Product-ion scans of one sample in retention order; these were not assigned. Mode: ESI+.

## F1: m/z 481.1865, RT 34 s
140.0675 ... 8
193.1150 ... 6
226.0309 ... 11
319.0202 ... 7
349.7058 ... 7
419.0154 ... 6
422.0590 ... 8
422.8023 ... 9
452.1370 ... 8
481.1873 ... 100

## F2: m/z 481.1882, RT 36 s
104.9292 ... 9
139.9090 ... 16
157.0169 ... 9
202.0256 ... 10
273.1079 ... 10
317.0159 ... 11
392.2162 ... 10
412.1274 ... 11
422.8666 ... 9
481.1925 ... 100

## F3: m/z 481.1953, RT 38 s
120.0667 ... 65
161.0088 ... 87
168.0683 ... 59
222.0412 ... 56
222.2482 ... 83
403.4832 ... 100
419.4135 ... 70
433.2405 ... 54
443.9157 ... 56
470.7906 ... 54

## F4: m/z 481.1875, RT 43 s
166.0847 ... 17
194.0717 ... 9
204.0878 ... 7
298.0373 ... 7
305.0410 ... 9
388.8114 ... 8
400.9072 ... 7
412.8388 ... 8
422.1866 ... 7
481.1875 ... 100

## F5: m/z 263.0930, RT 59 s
173.0865 ... 5
211.0951 ... 6
216.0530 ... 4
223.0749 ... 4
223.1471 ... 4
232.0758 ... 12
233.0761 ... 4
247.1040 ... 4
261.1483 ... 6
263.0952 ... 100

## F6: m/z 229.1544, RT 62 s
146.9618 ... 65
155.9756 ... 59
174.9462 ... 57
181.9431 ... 76
186.9498 ... 73
195.0793 ... 84
199.1378 ... 100
204.9400 ... 81
223.0331 ... 57
229.1570 ... 84

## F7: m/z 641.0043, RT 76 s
204.1116 ... 46
211.0500 ... 60
236.9500 ... 40
297.9155 ... 51
337.0522 ... 58
472.1678 ... 42
495.0870 ... 58
515.9929 ... 51
602.0093 ... 67
641.0082 ... 100

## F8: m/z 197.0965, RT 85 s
112.0863 ... 31
137.0532 ... 25
154.9629 ... 28
156.9862 ... 21
176.9712 ... 25
182.0486 ... 61
197.0965 ... 100

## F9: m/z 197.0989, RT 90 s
85.0853 ... 57
91.0505 ... 85
104.9752 ... 70
140.0450 ... 100
154.9612 ... 40
169.1569 ... 75
171.9418 ... 50
172.9940 ... 57
180.9778 ... 52
186.0324 ... 45

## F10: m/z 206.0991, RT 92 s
117.0560 ... 6
118.0638 ... 17
132.0780 ... 11
138.0364 ... 7
144.0772 ... 5
146.0597 ... 34
159.0888 ... 17
184.0592 ... 6
188.0693 ... 100
189.0725 ... 8

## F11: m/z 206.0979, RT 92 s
117.0695 ... 5
132.0775 ... 8
142.0521 ... 5
146.0579 ... 56
159.0929 ... 9
170.0595 ... 5
186.9577 ... 5
187.1107 ... 7
188.0692 ... 100
189.0719 ... 9

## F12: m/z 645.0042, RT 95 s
85.0261 ... 17
134.9019 ... 18
244.9255 ... 22
258.1389 ... 18
307.9418 ... 19
483.5385 ... 17
557.4524 ... 19
560.5799 ... 19
643.2373 ... 66
645.0120 ... 100

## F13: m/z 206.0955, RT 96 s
118.0662 ... 16
142.0628 ... 9
143.0695 ... 9
144.0792 ... 6
146.0606 ... 30
159.0900 ... 14
160.0808 ... 6
186.9643 ... 7
188.0375 ... 5
188.0714 ... 100

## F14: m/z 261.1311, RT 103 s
86.0977 ... 3
132.1001 ... 14
168.9751 ... 3
198.1066 ... 3
206.9865 ... 2
221.0144 ... 4
229.9405 ... 3
232.9266 ... 3
258.0750 ... 3
261.1311 ... 100

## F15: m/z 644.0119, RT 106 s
361.1161 ... 4
383.0321 ... 4
391.1131 ... 4
433.9881 ... 4
473.7261 ... 6
548.1341 ... 4
602.0271 ... 13
640.9983 ... 17
641.2217 ... 4
644.0128 ... 100

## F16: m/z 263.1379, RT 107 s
86.0965 ... 6
261.1295 ... 100
263.1361 ... 36

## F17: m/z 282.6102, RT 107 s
110.0696 ... 48
115.0783 ... 12
123.0228 ... 11
123.0781 ... 100
124.0846 ... 39
125.0900 ... 24
153.0041 ... 11
203.1226 ... 12
221.1388 ... 24
266.1803 ... 14

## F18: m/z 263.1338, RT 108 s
122.0298 ... 5
261.1313 ... 100
263.1335 ... 53

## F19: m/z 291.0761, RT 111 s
115.0048 ... 9
149.0101 ... 10
163.0286 ... 10
164.0326 ... 9
177.0310 ... 9
178.0475 ... 9
231.0810 ... 16
243.0301 ... 10
251.0804 ... 12
289.0912 ... 100

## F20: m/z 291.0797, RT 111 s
112.0746 ... 8
177.0401 ... 7
189.0430 ... 12
189.1453 ... 8
203.8952 ... 12
221.0104 ... 9
221.0773 ... 7
231.0796 ... 8
289.0891 ... 100
291.0802 ... 21

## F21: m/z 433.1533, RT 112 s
110.0686 ... 21
123.0775 ... 42
124.0856 ... 41
144.0430 ... 6
221.1410 ... 7
280.0902 ... 6
282.1109 ... 16
384.2817 ... 8
395.2274 ... 7
433.1527 ... 100

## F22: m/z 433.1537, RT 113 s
110.0708 ... 17
123.0800 ... 33
124.0856 ... 27
144.0492 ... 8
155.0138 ... 4
221.1364 ... 4
233.0932 ... 4
253.1082 ... 10
282.1152 ... 22
433.1540 ... 100

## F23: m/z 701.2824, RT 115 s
253.9002 ... 11
269.0737 ... 8
302.8580 ... 9
386.7257 ... 9
441.1430 ... 8
543.9164 ... 8
625.0679 ... 10
644.0152 ... 28
698.7792 ... 8
701.2877 ... 100

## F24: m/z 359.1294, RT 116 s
148.0389 ... 9
177.0086 ... 10
181.0916 ... 9
195.1293 ... 11
219.1443 ... 11
244.0117 ... 9
259.0524 ... 11
276.9472 ... 9
357.1760 ... 11
359.1265 ... 100

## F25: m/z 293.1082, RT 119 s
120.0840 ... 30
163.0507 ... 15
198.9517 ... 12
230.0933 ... 12
243.0147 ... 13
248.1270 ... 21
262.0824 ... 13
263.0936 ... 21
291.1375 ... 32
293.1052 ... 100

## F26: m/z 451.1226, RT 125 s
133.0830 ... 8
163.1224 ... 10
185.1375 ... 9
228.8939 ... 9
243.1402 ... 9
339.0985 ... 11
391.2415 ... 8
419.8255 ... 9
449.1984 ... 19
451.1208 ... 100

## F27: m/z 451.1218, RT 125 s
135.0116 ... 8
136.0225 ... 10
147.1085 ... 12
151.0859 ... 8
201.0496 ... 9
244.1271 ... 9
359.2306 ... 12
385.1479 ... 8
433.2981 ... 9
451.1198 ... 100

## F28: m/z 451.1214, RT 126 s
147.1156 ... 4
200.0887 ... 4
267.0162 ... 4
295.0384 ... 4
306.0854 ... 3
311.7358 ... 4
331.1728 ... 5
335.9940 ... 4
404.2236 ... 4
451.1210 ... 100

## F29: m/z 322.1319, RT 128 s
207.0563 ... 7
251.0783 ... 5
262.1339 ... 8
319.1429 ... 7
320.1393 ... 100

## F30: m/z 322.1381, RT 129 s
262.1322 ... 10
319.1367 ... 6
320.1394 ... 100
322.1408 ... 6

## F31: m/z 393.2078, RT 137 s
177.0457 ... 11
259.0292 ... 12
308.9737 ... 12
313.9767 ... 14
314.8546 ... 10
353.1329 ... 16
355.9648 ... 10
361.0515 ... 9
375.1615 ... 11
393.2069 ... 100

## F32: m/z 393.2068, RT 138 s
171.0106 ... 9
182.0757 ... 9
221.1400 ... 16
278.0939 ... 9
301.0385 ... 8
303.1178 ... 8
371.0913 ... 10
373.1604 ... 10
391.1905 ... 9
393.2050 ... 100

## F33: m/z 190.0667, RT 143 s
82.9782 ... 3
100.9937 ... 3
126.0424 ... 4
135.0495 ... 6
139.0508 ... 22
152.0535 ... 3
161.0631 ... 34
168.0575 ... 5
169.0509 ... 3
190.0663 ... 100

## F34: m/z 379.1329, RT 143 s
177.0438 ... 4
277.0942 ... 4
319.1379 ... 23
377.1415 ... 100
379.1307 ... 42

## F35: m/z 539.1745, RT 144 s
267.1361 ... 4
281.0831 ... 4
288.9433 ... 4
342.0988 ... 4
382.2103 ... 4
419.2274 ... 10
420.2304 ... 7
437.2360 ... 11
438.2404 ... 6
539.1743 ... 100

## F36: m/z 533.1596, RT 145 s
277.0910 ... 5
393.2117 ... 5
409.1767 ... 7
437.2359 ... 100
438.2411 ... 17
453.2095 ... 5
533.1592 ... 33

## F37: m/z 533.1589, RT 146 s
233.0665 ... 6
277.0925 ... 7
437.2319 ... 100
438.2407 ... 37
451.2178 ... 10
453.2047 ... 18
463.2280 ... 6
513.2753 ... 6
531.2058 ... 6
533.1580 ... 57

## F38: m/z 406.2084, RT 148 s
103.1219 ... 100
140.0677 ... 39
153.9717 ... 43
154.9454 ... 53
155.9958 ... 44
265.7065 ... 43
290.9435 ... 43
309.1175 ... 43
319.1438 ... 48
404.1303 ... 49

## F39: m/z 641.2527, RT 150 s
89.0594 ... 11
133.0855 ... 21
156.0106 ... 9
177.1120 ... 9
271.0304 ... 19
371.2263 ... 100
372.2289 ... 18

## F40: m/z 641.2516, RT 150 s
89.0591 ... 17
133.0854 ... 23
156.0112 ... 7
177.1105 ... 11
271.0293 ... 10
327.1987 ... 4
371.2263 ... 100
372.2286 ... 20

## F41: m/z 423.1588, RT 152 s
190.0459 ... 4
233.0671 ... 5
363.1652 ... 22
421.1082 ... 5
421.1674 ... 100
423.1595 ... 74

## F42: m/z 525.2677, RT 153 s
123.0592 ... 3
156.0720 ... 3
375.1750 ... 13
376.1900 ... 5
393.1927 ... 13
394.1855 ... 5
505.2419 ... 4
523.2274 ... 5
523.2607 ... 4
525.2681 ... 100

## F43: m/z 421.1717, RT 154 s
201.9892 ... 4
251.1472 ... 5
265.0459 ... 5
305.1538 ... 5
319.1328 ... 6
363.1594 ... 17
364.1583 ... 6
403.0382 ... 6
418.2552 ... 4
421.1679 ... 100

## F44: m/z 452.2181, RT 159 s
393.2080 ... 51
394.2141 ... 9
452.2186 ... 100

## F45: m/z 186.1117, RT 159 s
83.0886 ... 13
84.9578 ... 8
126.0898 ... 98
127.0945 ... 10
128.0657 ... 4
133.1490 ... 5
140.1034 ... 6
168.1059 ... 7
181.9476 ... 12
186.1104 ... 100

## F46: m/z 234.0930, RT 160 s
97.0671 ... 11
161.0652 ... 26
182.0574 ... 19
183.0780 ... 34
186.1228 ... 11
189.0699 ... 11
196.0943 ... 15
205.0878 ... 17
208.1960 ... 14
234.0922 ... 100

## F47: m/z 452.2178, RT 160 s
123.0835 ... 5
159.1166 ... 4
212.0273 ... 5
214.0940 ... 5
240.1001 ... 4
283.1310 ... 4
391.1973 ... 5
393.2091 ... 83
394.2115 ... 10
452.2187 ... 100

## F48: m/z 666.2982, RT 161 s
506.1632 ... 4
551.3054 ... 5
569.3152 ... 100
570.3200 ... 26
571.3188 ... 4
622.0219 ... 7
663.2867 ... 4

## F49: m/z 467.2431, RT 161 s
102.0535 ... 8
143.0828 ... 8
238.1240 ... 8
265.0994 ... 8
319.1769 ... 8
347.2006 ... 8
349.1856 ... 9
407.1940 ... 32
465.1945 ... 100
467.2475 ... 95

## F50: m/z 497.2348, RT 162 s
87.0435 ... 1
172.1237 ... 1
185.0949 ... 1
215.1349 ... 1
255.9307 ... 1
269.0204 ... 1
409.1845 ... 1
464.7906 ... 1
495.2461 ... 7
497.2354 ... 100

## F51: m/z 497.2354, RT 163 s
377.6862 ... 1
386.1116 ... 1
437.2355 ... 2
495.2414 ... 27
497.2350 ... 100

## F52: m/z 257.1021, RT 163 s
133.0232 ... 14
138.0341 ... 16
147.0372 ... 48
161.0443 ... 12
182.0537 ... 18
183.0586 ... 16
204.0686 ... 14
205.0152 ... 42
235.0864 ... 31
257.1033 ... 100

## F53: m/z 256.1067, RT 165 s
139.0500 ... 17
145.0170 ... 12
168.0524 ... 18
183.0757 ... 23
205.0902 ... 17
225.0931 ... 12
227.1066 ... 16
239.1481 ... 16
252.9262 ... 10
256.1057 ... 100

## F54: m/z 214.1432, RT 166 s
94.0604 ... 7
114.0419 ... 8
123.0816 ... 8
126.0900 ... 100
127.0896 ... 14
130.0191 ... 8
137.1011 ... 9
168.0646 ... 9
196.1358 ... 7
214.1403 ... 56

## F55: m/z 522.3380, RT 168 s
89.0594 ... 45
133.0852 ... 42
177.1107 ... 21
221.1367 ... 8
503.3059 ... 100
504.3091 ... 23
505.3140 ... 6
520.3326 ... 91
522.3367 ... 5

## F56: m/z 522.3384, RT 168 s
89.0594 ... 46
133.0851 ... 45
177.1109 ... 24
221.1369 ... 7
503.3055 ... 100
504.3080 ... 23
505.3129 ... 5
520.3319 ... 82
522.3394 ... 5

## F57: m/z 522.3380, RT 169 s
89.0594 ... 38
133.0849 ... 39
177.1112 ... 19
221.1373 ... 6
503.3054 ... 100
504.3101 ... 22
505.3132 ... 6
520.3323 ... 90
522.3395 ... 5

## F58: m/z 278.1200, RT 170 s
147.0388 ... 15
155.0467 ... 17
159.0544 ... 14
161.0641 ... 21
163.0275 ... 15
168.0526 ... 14
182.0599 ... 16
227.0982 ... 16
249.1134 ... 14
278.1233 ... 100

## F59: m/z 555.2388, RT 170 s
251.0781 ... 5
308.1700 ... 7
423.1030 ... 5
450.2016 ... 5
476.2563 ... 4
491.7125 ... 5
495.2432 ... 5
498.2783 ... 6
553.2406 ... 57
555.2393 ... 100

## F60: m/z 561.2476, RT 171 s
210.0533 ... 7
270.2035 ... 10
339.1660 ... 9
369.0796 ... 9
384.4596 ... 8
521.4647 ... 7
543.2983 ... 8
547.3287 ... 9
558.3248 ... 8
561.2458 ... 100

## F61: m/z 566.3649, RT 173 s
89.0593 ... 31
133.0851 ... 33
177.1115 ... 15
221.1374 ... 5
547.3328 ... 66
548.3357 ... 17
564.3589 ... 100
566.3647 ... 6

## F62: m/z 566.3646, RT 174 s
89.0594 ... 32
133.0853 ... 32
177.1115 ... 14
221.1372 ... 4
547.3318 ... 69
548.3346 ... 17
564.3589 ... 100
566.3644 ... 6

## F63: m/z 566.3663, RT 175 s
89.0594 ... 25
133.0853 ... 30
177.1113 ... 13
221.1386 ... 4
547.3333 ... 64
548.3355 ... 16
564.3593 ... 100
566.3657 ... 6

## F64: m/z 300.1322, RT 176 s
159.0418 ... 8
163.0232 ... 7
182.0509 ... 8
189.0422 ... 10
196.0842 ... 16
197.1335 ... 7
208.1934 ... 7
218.1002 ... 9
249.1128 ... 11
300.1339 ... 100

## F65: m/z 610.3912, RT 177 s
89.0593 ... 26
133.0851 ... 26
177.1113 ... 12
591.3592 ... 46
592.3618 ... 13
608.3850 ... 100
610.3906 ... 6

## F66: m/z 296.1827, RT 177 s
80.0541 ... 25
89.0594 ... 100
102.0677 ... 27
107.0688 ... 7
111.0722 ... 6
124.0810 ... 20
133.0855 ... 83
146.0902 ... 13
155.0986 ... 18
177.1113 ... 30

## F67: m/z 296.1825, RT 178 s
80.0546 ... 16
89.0593 ... 100
102.0674 ... 39
111.0673 ... 5
124.0816 ... 30
133.0838 ... 74
146.0929 ... 23
155.0973 ... 19
164.1029 ... 6
177.1122 ... 29

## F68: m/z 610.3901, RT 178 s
89.0592 ... 24
133.0855 ... 25
177.1113 ... 10
591.3580 ... 46
592.3630 ... 13
608.3842 ... 100
610.3913 ... 8

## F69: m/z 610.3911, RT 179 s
89.0594 ... 23
133.0854 ... 24
177.1110 ... 12
591.3578 ... 48
592.3618 ... 12
608.3845 ... 100
610.3913 ... 9

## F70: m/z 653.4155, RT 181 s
89.0596 ... 56
133.0852 ... 57
175.0953 ... 4
177.1104 ... 25
221.1356 ... 7
635.3860 ... 93
636.3885 ... 28
637.3873 ... 5
653.4148 ... 100

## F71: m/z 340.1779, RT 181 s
89.0583 ... 4
133.0844 ... 2
135.0948 ... 1
144.0745 ... 1
166.0861 ... 1
233.0677 ... 1
337.6676 ... 4
338.1723 ... 5
338.6745 ... 1
340.1776 ... 100

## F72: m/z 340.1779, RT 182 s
89.0581 ... 3
144.0791 ... 2
166.0863 ... 2
177.1131 ... 1
210.1135 ... 1
337.1712 ... 2
337.6653 ... 1
338.1708 ... 3
338.6688 ... 1
340.1785 ... 100

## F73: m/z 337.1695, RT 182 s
89.0587 ... 14
133.0848 ... 12
144.0766 ... 7
166.0900 ... 7
188.1033 ... 9
207.0537 ... 6
251.0808 ... 6
315.1547 ... 5
329.1886 ... 6
337.1694 ... 100

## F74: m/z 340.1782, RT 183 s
87.0456 ... 1
89.0588 ... 5
120.0851 ... 1
133.0827 ... 3
210.1157 ... 1
221.1393 ... 1
231.0999 ... 1
337.6669 ... 2
338.1676 ... 5
340.1783 ... 100

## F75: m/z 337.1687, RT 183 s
89.0585 ... 15
133.0851 ... 14
144.0768 ... 13
166.0890 ... 15
177.1091 ... 7
182.0807 ... 10
207.0525 ... 7
315.1542 ... 10
329.1900 ... 10
337.1693 ... 100

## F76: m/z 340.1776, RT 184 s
89.0607 ... 8
142.0907 ... 2
164.0720 ... 3
166.0899 ... 4
182.0802 ... 3
223.1406 ... 2
229.0736 ... 2
319.1636 ... 2
329.7064 ... 3
340.1786 ... 100

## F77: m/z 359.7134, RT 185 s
89.0593 ... 100
133.0844 ... 54
144.0764 ... 50
166.0899 ... 53
177.1124 ... 31
188.1037 ... 41
210.1180 ... 27
337.1675 ... 20
351.2031 ... 41
351.7038 ... 18

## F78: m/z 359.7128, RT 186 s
89.0591 ... 100
133.0841 ... 60
144.0769 ... 34
166.0887 ... 72
177.1115 ... 39
188.1033 ... 58
210.1139 ... 28
232.1326 ... 20
351.1973 ... 41
351.7027 ... 28

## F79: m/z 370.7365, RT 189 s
80.0548 ... 10
89.0594 ... 100
102.0673 ... 11
133.0847 ... 81
144.0770 ... 15
155.0988 ... 18
177.1110 ... 58
199.1221 ... 12
221.1389 ... 24
362.2226 ... 21

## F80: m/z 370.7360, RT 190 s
89.0590 ... 100
102.0671 ... 16
133.0851 ... 88
144.0766 ... 18
155.0985 ... 22
166.0878 ... 13
177.1109 ... 68
199.1248 ... 27
221.1358 ... 25
362.2253 ... 15

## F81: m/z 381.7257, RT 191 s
89.0594 ... 100
103.0377 ... 20
133.0845 ... 65
144.0753 ... 29
166.0901 ... 29
177.1114 ... 33
188.1038 ... 27
210.1146 ... 21
221.1390 ... 20
373.2159 ... 39

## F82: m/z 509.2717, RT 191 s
89.0586 ... 2
287.0933 ... 2
375.1770 ... 8
376.1799 ... 3
393.1891 ... 14
394.1883 ... 3
430.2133 ... 3
488.2531 ... 2
501.2899 ... 2
509.2714 ... 100

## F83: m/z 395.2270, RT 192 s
89.0598 ... 100
133.0853 ... 72
134.0886 ... 10
144.0763 ... 26
166.0900 ... 39
177.1109 ... 45
188.1022 ... 26
199.1252 ... 11
210.1155 ... 20
221.1382 ... 18

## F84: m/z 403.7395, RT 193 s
89.0596 ... 100
133.0849 ... 80
144.0765 ... 35
166.0893 ... 36
177.1112 ... 46
188.1028 ... 59
210.1165 ... 28
232.1295 ... 40
395.2263 ... 50
395.7266 ... 21

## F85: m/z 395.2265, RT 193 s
89.0591 ... 100
133.0853 ... 62
144.0769 ... 29
155.0974 ... 17
166.0899 ... 30
177.1117 ... 39
188.1021 ... 25
210.1178 ... 14
221.1413 ... 12
384.2379 ... 13

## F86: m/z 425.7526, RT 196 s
89.0591 ... 100
133.0851 ... 81
144.0750 ... 28
166.0888 ... 46
177.1102 ... 53
188.1022 ... 60
210.1158 ... 37
232.1278 ... 27
254.1426 ... 22
417.2396 ... 92

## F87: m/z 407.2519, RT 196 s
80.0539 ... 16
89.0592 ... 100
102.0665 ... 16
124.0790 ... 18
133.0850 ... 84
134.0892 ... 10
155.0990 ... 28
177.1114 ... 47
199.1235 ... 19
221.1370 ... 16

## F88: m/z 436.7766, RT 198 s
89.0593 ... 100
133.0849 ... 100
144.0790 ... 14
155.1017 ... 16
166.0890 ... 26
177.1109 ... 57
199.1241 ... 21
221.1383 ... 31
243.1532 ... 17
435.2194 ... 45

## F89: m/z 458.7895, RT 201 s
89.0593 ... 100
133.0846 ... 96
166.0888 ... 26
177.1111 ... 57
188.1016 ... 18
199.1244 ... 20
221.1384 ... 29
232.1290 ... 12
243.1508 ... 13
457.2337 ... 42

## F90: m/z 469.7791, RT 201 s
89.0594 ... 80
133.0837 ... 100
166.0892 ... 34
177.1100 ... 38
188.1021 ... 34
210.1158 ... 49
221.1358 ... 36
232.1274 ... 29
461.2689 ... 58
461.7676 ... 40

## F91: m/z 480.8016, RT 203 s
89.0599 ... 83
133.0853 ... 100
155.0995 ... 21
166.0882 ... 14
177.1122 ... 53
188.1022 ... 27
199.1255 ... 15
210.1122 ... 15
221.1379 ... 25
479.2476 ... 90

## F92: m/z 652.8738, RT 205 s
89.0596 ... 40
133.0841 ... 100
177.1142 ... 46
243.1260 ... 27
437.2384 ... 52
481.2598 ... 35
641.8801 ... 31
644.3598 ... 98
644.8699 ... 65
645.3611 ... 38

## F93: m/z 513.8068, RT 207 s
89.0587 ... 94
133.0853 ... 100
144.0772 ... 26
177.1106 ... 44
188.1037 ... 47
210.1178 ... 36
232.1296 ... 46
505.2909 ... 75
505.7966 ... 43
513.7991 ... 51

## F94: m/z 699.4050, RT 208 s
89.0584 ... 51
133.0856 ... 62
261.1309 ... 27
283.1712 ... 23
688.3871 ... 54
688.8923 ... 44
689.3924 ... 25
696.3759 ... 43
696.8946 ... 100
697.4032 ... 59

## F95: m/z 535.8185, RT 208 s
89.0591 ... 69
133.0851 ... 81
177.1106 ... 50
188.1041 ... 30
210.1143 ... 29
232.1287 ... 39
254.1407 ... 30
527.3072 ... 100
527.8082 ... 45
535.8185 ... 72

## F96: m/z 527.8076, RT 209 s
89.0594 ... 100
133.0849 ... 94
144.0767 ... 20
155.0989 ... 12
166.0916 ... 23
177.1110 ... 49
188.1037 ... 32
210.1164 ... 18
221.1359 ... 16
232.1297 ... 18

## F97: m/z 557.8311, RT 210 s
89.0596 ... 98
133.0842 ... 91
177.1123 ... 55
188.1021 ... 23
254.1412 ... 26
276.1556 ... 29
546.8433 ... 23
549.3199 ... 67
549.8204 ... 38
557.8306 ... 100

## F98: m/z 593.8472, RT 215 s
89.0597 ... 85
133.0847 ... 100
144.0781 ... 16
166.0891 ... 13
177.1114 ... 51
188.1028 ... 20
210.1177 ... 30
221.1374 ... 16
232.1294 ... 13
590.8623 ... 12

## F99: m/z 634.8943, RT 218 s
87.0417 ... 14
89.0595 ... 100
133.0854 ... 100
177.1111 ... 52
210.1170 ... 21
221.1384 ... 27
232.1291 ... 17
254.1441 ... 28
633.3400 ... 50
634.8937 ... 21

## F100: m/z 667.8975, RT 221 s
89.0586 ... 26
133.0852 ... 45
177.1103 ... 19
656.9094 ... 16
657.4058 ... 17
659.3841 ... 18
659.8855 ... 19
665.4243 ... 21
665.9258 ... 22
667.8981 ... 100

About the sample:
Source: Homo sapiens
Instrument: maXis
Study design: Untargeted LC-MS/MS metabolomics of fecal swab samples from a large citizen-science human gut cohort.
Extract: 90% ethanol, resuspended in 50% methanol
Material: feces
Clinical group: unhealthy (not otherwise specified)
Study: AmericanGut3K dataset
Accession: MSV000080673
